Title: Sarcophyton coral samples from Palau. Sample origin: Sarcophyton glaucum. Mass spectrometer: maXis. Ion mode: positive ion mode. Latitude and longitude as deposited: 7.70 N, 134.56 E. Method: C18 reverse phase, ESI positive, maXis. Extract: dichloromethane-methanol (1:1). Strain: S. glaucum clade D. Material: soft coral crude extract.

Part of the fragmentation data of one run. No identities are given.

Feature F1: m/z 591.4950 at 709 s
591.4945	100
335.2442	42
336.2464	12
588.5524	8
363.2762	4
589.5471	4
320.2178	2
589.3816	2
158.9362	1
123.0119	1

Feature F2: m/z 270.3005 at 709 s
270.3003	100
186.1993	33
226.2340	22
184.1852	6
230.1220	5
187.2052	4
231.1185	3

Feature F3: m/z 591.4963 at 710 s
591.4957	100
335.2440	46
336.2474	10
588.5506	9
589.5635	3
90.9416	3
310.2975	2
112.0808	2
356.3814	2
158.9389	2
589.3885	2
588.4317	2

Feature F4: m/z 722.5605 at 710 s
722.5591	100
104.0744	18
132.0736	10
685.4328	3
720.5727	2
178.0859	2
719.5728	2
719.5271	2
466.3160	2
125.0645	1
667.4752	1
357.1559	1
105.0799	1
685.9982	1

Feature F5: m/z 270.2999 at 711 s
270.3002	100
186.1995	31
226.2330	19
227.2385	8
107.0556	6
83.0499	5
254.2320	3

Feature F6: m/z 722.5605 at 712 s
722.5595	100
104.0747	25
132.0735	6
685.4377	5
719.5546	3
178.0874	3
720.5682	2
105.0785	2
466.3102	2
472.3491	1
665.4755	1
357.1573	1
149.1067	1
86.0610	1

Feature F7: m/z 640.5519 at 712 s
640.5521	100
638.5331	30
297.1942	17
84.9930	13
195.1519	7
298.1971	6
99.0105	4
637.7064	4
295.1794	4
95.0512	4
177.1402	3
637.5325	3
111.0845	3
637.5815	3

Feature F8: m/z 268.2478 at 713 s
226.2341	100
186.1980	72
97.0682	22
268.2480	21
187.2027	21
227.2359	13
171.0693	12
170.1641	10
210.0813	10
228.2501	9

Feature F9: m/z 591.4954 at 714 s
591.4958	100
335.2436	41
588.5507	31
589.5427	8
336.2444	8
588.5107	7
589.4413	7
356.3779	7
307.2096	5
589.3870	5
589.5050	4
588.2374	4

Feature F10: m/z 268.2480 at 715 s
186.1990	100
226.2327	69
268.2460	40
97.0685	24
227.2341	16
137.1060	16
123.0851	12
95.0536	12
156.1489	12
139.1219	11
100.0798	11

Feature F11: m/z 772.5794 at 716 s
772.5760	100
104.0747	26
770.6292	11
132.0739	8
769.6086	7
731.5084	7
163.9842	7
769.5680	6
711.4831	6
732.4999	3
456.3983	3
707.6126	3
133.0758	3
713.4877	3

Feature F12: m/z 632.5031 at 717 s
224.1077	100
632.5015	98
225.1091	12
629.5491	7
630.5493	3
